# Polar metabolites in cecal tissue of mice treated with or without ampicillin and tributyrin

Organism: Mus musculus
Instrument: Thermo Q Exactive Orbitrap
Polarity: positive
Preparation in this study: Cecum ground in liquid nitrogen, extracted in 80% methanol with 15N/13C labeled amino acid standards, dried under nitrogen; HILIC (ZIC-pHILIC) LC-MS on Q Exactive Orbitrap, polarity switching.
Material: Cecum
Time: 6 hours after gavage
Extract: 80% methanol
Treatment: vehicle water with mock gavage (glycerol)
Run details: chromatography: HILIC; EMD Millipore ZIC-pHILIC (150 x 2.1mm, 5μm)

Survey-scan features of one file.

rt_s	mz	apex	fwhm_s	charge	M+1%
773	548.081	2.0e5	15	2	69
773	446.159	1.6e5	13	-	-
773	533.294	1.1e5	9	1	29
773	440.061	1.0e5	11	1	22
773	717.217	7.3e4	9	-	-
775	245.113	5.3e5	11	-	-
775	124.087	1.3e5	70	-	-
775	469.198	6.8e5	13	1	15
775	548.332	2.0e5	19	-	-
775	534.186	1.7e5	11	1	18
775	545.181	1.2e5	9	-	-
775	537.697	1.2e5	9	-	-
775	658.741	9.4e4	9	2	48
775	642.231	7.6e4	9	2	43
775	820.736	7.4e4	9	1	35
777	86.096	6.0e5	11	-	-
777	184.073	4.3e5	19	-	-
777	783.299	4.8e5	9	2	70
777	665.746	3.9e5	9	2	51
777	802.283	2.2e5	9	2	54
777	673.732	2.1e5	9	2	46
777	627.172	1.7e5	17	1	21
777	619.186	1.5e5	13	1	25
777	593.189	1.3e5	13	1	29
777	794.798	1.1e5	9	-	-
777	626.175	7.4e4	17	-	-
779	98.984	3.8e5	9	-	-
779	71.073	3.6e5	13	-	-
779	60.081	2.3e5	15	-	-
779	662.737	1.8e5	11	1	20
779	791.288	1.5e5	11	-	-
779	541.208	1.3e5	13	-	-
779	780.301	8.4e4	13	1	42
781	58.065	6.1e5	19	-	-
781	204.123	5.1e5	15	-	-
781	58.064	4.4e5	19	-	-
781	258.246	2.6e5	9	-	-
781	522.202	5.8e5	15	-	-
781	457.111	1.1e5	13	-	-
781	824.148	7.4e4	15	-	-
